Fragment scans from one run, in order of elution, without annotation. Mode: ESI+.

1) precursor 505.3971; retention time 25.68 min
183.108 (5),
211.233 (5),
221.174 (5),
253.098 (18),
259.043 (6),
281.064 (5),
289.004 (5),
311.338 (5),
331.316 (6),
335.321 (6),
351.322 (6),
357.213 (6),
365.301 (7),
375.114 (8),
378.131 (5),
379.087 (7),
387.403 (8),
393.454 (8),
411.269 (5),
417.146 (6),
420.323 (6),
421.212 (12),
429.326 (5),
431.206 (10),
445.217 (35),
446.204 (6),
447.164 (19),
448.360 (6),
461.306 (15),
463.274 (8),
469.349 (12),
470.361 (8),
487.354 (79),
488.348 (45),
496.883 (100),
497.597 (19)

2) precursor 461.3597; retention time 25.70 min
83.072 (6),
85.017 (36),
99.056 (41),
113.086 (6),
141.007 (77),
148.936 (10),
155.067 (55),
289.026 (100),
303.056 (72),
307.180 (34),
321.162 (30),
401.205 (5),
403.130 (6),
443.186 (12),
444.124 (4),
452.910 (5)

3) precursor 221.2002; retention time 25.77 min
111.145 (6),
125.059 (10),
133.162 (25),
136.140 (8),
147.181 (7),
149.120 (7),
159.104 (5),
160.993 (38),
162.011 (18),
163.067 (18),
163.989 (24),
165.013 (13),
175.173 (18),
177.183 (10),
179.080 (13),
180.210 (7),
193.048 (34),
203.127 (100),
204.060 (15),
209.049 (7)

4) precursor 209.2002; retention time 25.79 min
100.114 (27),
113.043 (4),
124.167 (11),
135.145 (11),
137.128 (5),
139.063 (23),
147.163 (5),
149.004 (62),
151.169 (10),
152.150 (22),
153.122 (20),
163.147 (6),
166.213 (15),
167.128 (40),
168.072 (6),
173.199 (5),
181.139 (9),
182.190 (83),
191.091 (100),
192.200 (20)

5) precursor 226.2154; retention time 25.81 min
86.039 (59),
100.016 (57),
123.008 (6),
141.035 (28),
149.991 (17),
155.146 (7),
166.038 (99),
167.068 (100),
168.077 (9),
169.171 (6),
184.176 (7),
208.073 (24),
209.121 (13)

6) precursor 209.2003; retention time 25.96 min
110.046 (5),
124.014 (15),
136.981 (4),
138.923 (26),
148.984 (72),
151.183 (13),
152.111 (51),
153.066 (17),
163.092 (14),
167.143 (45),
167.946 (4),
182.181 (100),
191.094 (90)

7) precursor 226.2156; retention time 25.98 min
86.066 (46),
100.047 (44),
122.045 (5),
123.084 (9),
141.042 (24),
150.059 (14),
166.045 (100),
167.098 (92),
168.150 (6),
169.211 (5),
184.213 (4),
208.131 (25),
209.136 (9)

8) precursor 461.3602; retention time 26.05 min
83.052 (7),
85.058 (40),
99.106 (42),
113.040 (5),
140.978 (85),
148.918 (9),
155.014 (75),
287.280 (4),
289.043 (100),
303.071 (93),
307.189 (43),
321.145 (35),
401.152 (9),
443.212 (15),
452.881 (5)

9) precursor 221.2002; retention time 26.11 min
111.052 (11),
112.087 (7),
112.987 (6),
121.122 (10),
121.962 (4),
123.057 (11),
125.046 (9),
135.129 (10),
136.059 (13),
136.938 (6),
147.125 (6),
161.177 (41),
162.072 (14),
163.053 (23),
164.125 (22),
165.119 (26),
175.190 (40),
179.172 (14),
180.005 (18),
185.223 (6),
193.245 (37),
203.188 (100),
204.185 (25),
209.197 (4)

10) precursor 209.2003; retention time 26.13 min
100.134 (22),
121.027 (4),
123.132 (8),
124.086 (13),
139.036 (25),
148.944 (62),
152.139 (24),
153.091 (14),
166.982 (41),
167.981 (10),
173.127 (6),
177.200 (7),
181.056 (8),
182.124 (73),
191.131 (100),
192.200 (14)

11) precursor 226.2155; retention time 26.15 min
100.049 (38),
123.138 (12),
141.069 (26),
166.110 (100),
167.142 (95),
169.073 (5),
184.072 (7),
208.129 (25),
209.209 (12)

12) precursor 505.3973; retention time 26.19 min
123.013 (6),
197.157 (6),
221.160 (6),
253.047 (16),
277.237 (8),
283.141 (8),
299.131 (6),
319.925 (8),
332.816 (6),
337.258 (11),
355.992 (8),
375.255 (6),
379.277 (8),
387.252 (7),
406.489 (10),
417.199 (13),
420.021 (12),
421.113 (8),
423.018 (13),
429.269 (8),
431.241 (8),
445.251 (25),
446.171 (8),
447.232 (29),
448.243 (7),
459.431 (14),
460.409 (10),
461.296 (16),
463.166 (12),
469.384 (13),
473.186 (6),
487.359 (100),
488.214 (47),
489.366 (6),
496.817 (79),
497.491 (41)

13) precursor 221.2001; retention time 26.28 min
105.052 (4),
106.987 (7),
111.058 (8),
119.013 (5),
133.040 (11),
135.999 (12),
147.159 (4),
150.053 (8),
151.028 (5),
157.056 (7),
159.100 (5),
160.990 (35),
162.001 (36),
163.042 (16),
164.176 (32),
165.092 (11),
175.102 (25),
177.223 (17),
179.135 (19),
179.941 (9),
188.933 (9),
193.039 (19),
203.116 (100),
204.181 (19)

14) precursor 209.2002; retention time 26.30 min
83.081 (4),
113.136 (6),
124.116 (14),
135.056 (5),
139.029 (28),
148.949 (69),
150.119 (4),
151.078 (6),
152.097 (33),
153.171 (18),
167.076 (33),
173.114 (5),
182.168 (77),
191.083 (100),
192.218 (20)

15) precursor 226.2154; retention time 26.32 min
86.079 (49),
100.058 (52),
123.044 (6),
141.053 (32),
150.090 (15),
166.033 (100),
167.129 (81),
168.123 (10),
169.126 (5),
184.201 (7),
208.218 (24)

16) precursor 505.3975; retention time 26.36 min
235.152 (5),
253.014 (10),
267.067 (6),
285.178 (6),
323.247 (4),
357.257 (5),
404.149 (4),
406.341 (5),
416.735 (4),
417.427 (6),
420.082 (8),
421.236 (10),
427.922 (5),
429.715 (5),
432.386 (5),
443.225 (8),
445.183 (17),
446.342 (14),
447.275 (18),
448.049 (6),
459.424 (5),
461.477 (9),
462.263 (4),
464.372 (4),
469.465 (13),
477.481 (4),
478.348 (5),
486.719 (7),
487.409 (81),
488.398 (26),
496.867 (100),
497.539 (43)

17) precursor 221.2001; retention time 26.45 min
123.131 (5),
125.083 (8),
136.153 (11),
147.116 (4),
152.099 (10),
161.030 (33),
162.040 (35),
164.034 (5),
164.990 (7),
175.195 (29),
177.114 (15),
179.988 (12),
203.120 (100),
204.161 (16)

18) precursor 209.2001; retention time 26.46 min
100.133 (20),
113.138 (4),
121.102 (6),
123.120 (5),
124.129 (10),
125.106 (6),
134.869 (4),
139.100 (29),
148.982 (74),
151.107 (12),
152.171 (45),
153.052 (17),
166.171 (13),
167.016 (59),
173.047 (6),
181.210 (7),
182.153 (100),
191.026 (95),
192.028 (21)

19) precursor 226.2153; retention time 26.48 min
86.072 (55),
123.106 (8),
140.072 (6),
141.067 (37),
150.127 (17),
155.079 (4),
165.035 (5),
166.044 (100),
167.082 (100),
168.139 (7),
169.151 (6),
184.134 (7),
208.126 (26),
209.193 (8)

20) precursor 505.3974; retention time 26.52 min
253.043 (16),
255.037 (4),
261.235 (5),
267.191 (7),
268.970 (6),
271.133 (5),
275.300 (4),
329.338 (6),
341.357 (5),
355.152 (6),
371.295 (6),
393.283 (4),
417.322 (10),
421.067 (18),
423.195 (6),
431.265 (11),
443.315 (8),
445.299 (19),
446.489 (12),
447.379 (23),
448.451 (8),
449.460 (4),
457.391 (4),
459.383 (11),
461.487 (8),
463.032 (10),
469.398 (12),
470.235 (5),
475.692 (5),
487.351 (100),
488.431 (31),
489.332 (4),
497.129 (80)

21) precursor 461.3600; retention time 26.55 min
83.109 (7),
85.056 (35),
99.021 (41),
113.091 (9),
140.985 (77),
148.924 (10),
155.038 (70),
289.043 (100),
303.157 (68),
307.135 (43),
321.168 (29),
401.180 (6),
443.361 (12),
452.889 (5)

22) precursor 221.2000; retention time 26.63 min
109.130 (6),
124.051 (10),
125.046 (8),
127.071 (9),
131.005 (5),
137.041 (7),
147.127 (5),
148.963 (9),
150.965 (8),
158.910 (5),
161.040 (37),
161.958 (13),
163.164 (17),
175.155 (23),
177.184 (8),
178.969 (21),
193.027 (22),
203.171 (100),
204.024 (12)

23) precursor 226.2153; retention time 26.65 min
86.058 (45),
100.031 (39),
122.055 (5),
123.059 (9),
140.045 (6),
141.114 (27),
150.044 (14),
165.984 (100),
167.044 (67),
184.089 (5),
208.155 (18),
209.133 (11)

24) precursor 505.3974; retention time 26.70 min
194.208 (4),
253.031 (15),
267.091 (6),
268.959 (11),
285.275 (4),
373.331 (5),
375.448 (4),
391.410 (4),
419.494 (4),
420.234 (6),
421.258 (11),
429.704 (6),
431.404 (5),
432.387 (6),
443.452 (7),
445.334 (21),
447.301 (21),
449.400 (4),
460.424 (4),
461.301 (9),
463.254 (5),
464.252 (5),
469.181 (5),
470.217 (6),
473.453 (5),
487.382 (71),
488.351 (24),
497.007 (100)

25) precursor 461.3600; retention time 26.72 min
83.079 (8),
85.069 (42),
99.076 (43),
113.059 (8),
141.049 (81),
148.944 (14),
155.068 (65),
289.119 (100),
302.678 (12),
303.323 (63),
307.188 (38),
321.217 (36),
401.282 (6),
443.391 (9),
452.859 (4)

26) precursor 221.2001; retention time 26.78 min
111.044 (7),
132.969 (5),
136.036 (9),
146.932 (10),
151.105 (9),
157.177 (7),
160.945 (44),
161.999 (18),
163.101 (25),
165.165 (15),
175.139 (34),
177.098 (8),
179.043 (23),
180.001 (4),
185.070 (5),
193.092 (12),
203.155 (100),
203.987 (7)

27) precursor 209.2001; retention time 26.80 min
100.055 (22),
110.092 (7),
124.088 (16),
135.044 (9),
138.176 (10),
139.171 (32),
148.967 (69),
151.052 (9),
152.059 (34),
153.142 (22),
163.056 (9),
166.161 (11),
167.004 (39),
177.075 (6),
181.058 (13),
182.121 (87),
191.054 (100),
192.137 (26)

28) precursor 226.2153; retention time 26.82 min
86.088 (52),
100.068 (47),
123.142 (12),
141.043 (32),
150.035 (20),
166.058 (100),
167.070 (82),
168.141 (8),
169.196 (5),
208.147 (22),
209.139 (11)

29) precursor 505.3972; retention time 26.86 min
193.109 (5),
215.035 (5),
224.972 (5),
253.089 (23),
269.038 (4),
285.064 (4),
308.835 (6),
339.302 (6),
351.296 (6),
355.742 (4),
359.165 (5),
365.441 (6),
369.177 (4),
370.966 (5),
392.951 (7),
417.273 (9),
420.037 (9),
421.138 (8),
425.315 (4),
427.919 (8),
431.303 (5),
443.318 (6),
445.212 (31),
447.182 (19),
448.408 (7),
461.341 (6),
462.438 (7),
463.227 (6),
469.262 (11),
470.270 (5),
482.059 (4),
486.660 (5),
487.490 (91),
488.489 (35),
497.010 (100)

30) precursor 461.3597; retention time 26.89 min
83.109 (8),
85.056 (39),
99.060 (40),
113.037 (9),
141.057 (89),
148.962 (11),
155.075 (57),
289.063 (100),
302.018 (4),
303.141 (79),
307.198 (37),
321.198 (33),
401.297 (6),
443.392 (8),
452.673 (5)

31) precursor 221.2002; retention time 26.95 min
110.967 (5),
117.008 (4),
122.102 (13),
124.054 (4),
124.994 (11),
133.057 (18),
135.138 (9),
136.113 (16),
137.126 (12),
147.110 (8),
149.052 (9),
150.176 (12),
161.096 (73),
161.979 (58),
163.108 (11),
164.170 (11),
165.162 (21),
175.155 (41),
193.233 (15),
203.079 (100),
204.140 (15),
212.019 (5)

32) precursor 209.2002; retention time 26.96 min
100.075 (32),
110.140 (4),
121.040 (4),
124.105 (14),
125.074 (5),
135.050 (8),
137.912 (4),
139.154 (33),
148.939 (86),
151.111 (6),
152.090 (47),
153.103 (21),
163.105 (7),
166.047 (8),
166.982 (51),
167.988 (7),
181.097 (7),
182.137 (100),
191.050 (100),
192.145 (23)

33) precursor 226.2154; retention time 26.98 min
86.092 (48),
100.135 (39),
123.057 (6),
141.078 (25),
150.085 (14),
155.030 (6),
166.015 (100),
167.104 (77),
168.094 (6),
184.141 (7),
208.113 (21),
209.091 (11)

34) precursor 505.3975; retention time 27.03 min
253.060 (17),
269.255 (6),
333.317 (4),
336.358 (5),
353.223 (6),
385.217 (5),
387.172 (6),
401.821 (5),
404.149 (5),
421.086 (7),
428.155 (7),
445.293 (18),
447.303 (20),
448.206 (4),
459.404 (5),
461.317 (9),
463.289 (7),
469.429 (5),
470.297 (9),
487.404 (82),
488.266 (17),
489.548 (5),
497.000 (100)

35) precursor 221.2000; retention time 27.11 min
81.954 (4),
113.040 (7),
123.067 (15),
124.081 (8),
133.063 (6),
136.040 (16),
150.102 (13),
151.096 (18),
160.998 (53),
162.037 (31),
163.189 (15),
164.090 (20),
165.035 (20),
175.222 (34),
177.187 (17),
179.116 (23),
193.140 (33),
203.169 (100),
204.083 (16),
206.176 (4),
209.025 (5),
216.096 (5)

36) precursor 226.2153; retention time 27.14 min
100.066 (43),
122.100 (5),
123.023 (7),
141.057 (32),
150.055 (13),
166.021 (100),
167.088 (80),
168.131 (9),
184.202 (5),
208.093 (24),
209.158 (6)

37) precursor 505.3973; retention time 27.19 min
195.080 (4),
205.105 (4),
252.996 (30),
269.081 (5),
307.162 (6),
309.170 (5),
321.178 (4),
329.297 (4),
335.318 (6),
357.322 (4),
362.270 (6),
363.380 (9),
371.283 (5),
377.312 (5),
387.266 (7),
393.389 (4),
416.461 (6),
417.369 (8),
420.161 (7),
421.226 (9),
433.525 (4),
442.971 (6),
445.432 (36),
446.482 (11),
447.419 (21),
448.246 (5),
459.481 (5),
461.429 (5),
462.374 (5),
469.349 (7),
470.345 (11),
487.473 (82),
488.453 (39),
489.559 (6),
496.837 (100),
497.528 (40)

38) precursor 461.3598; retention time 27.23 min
85.069 (44),
99.044 (41),
113.090 (8),
141.033 (85),
148.945 (13),
155.087 (73),
289.102 (100),
303.084 (89),
307.183 (39),
321.215 (31),
401.289 (6),
443.354 (11),
452.837 (4)

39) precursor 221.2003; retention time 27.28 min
113.048 (8),
114.905 (5),
133.063 (9),
136.168 (20),
137.079 (5),
159.081 (10),
161.190 (50),
162.094 (21),
163.208 (22),
164.066 (19),
165.049 (16),
175.149 (33),
179.190 (10),
180.024 (10),
191.172 (5),
193.135 (10),
203.240 (100),
204.232 (26)

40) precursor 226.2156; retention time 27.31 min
86.062 (53),
100.050 (48),
123.049 (8),
136.055 (5),
141.126 (33),
150.058 (20),
166.007 (100),
167.074 (92),
167.996 (6),
169.015 (6),
184.167 (7),
208.139 (24),
209.178 (11)

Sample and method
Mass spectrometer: LTQ Velos ETD
Sample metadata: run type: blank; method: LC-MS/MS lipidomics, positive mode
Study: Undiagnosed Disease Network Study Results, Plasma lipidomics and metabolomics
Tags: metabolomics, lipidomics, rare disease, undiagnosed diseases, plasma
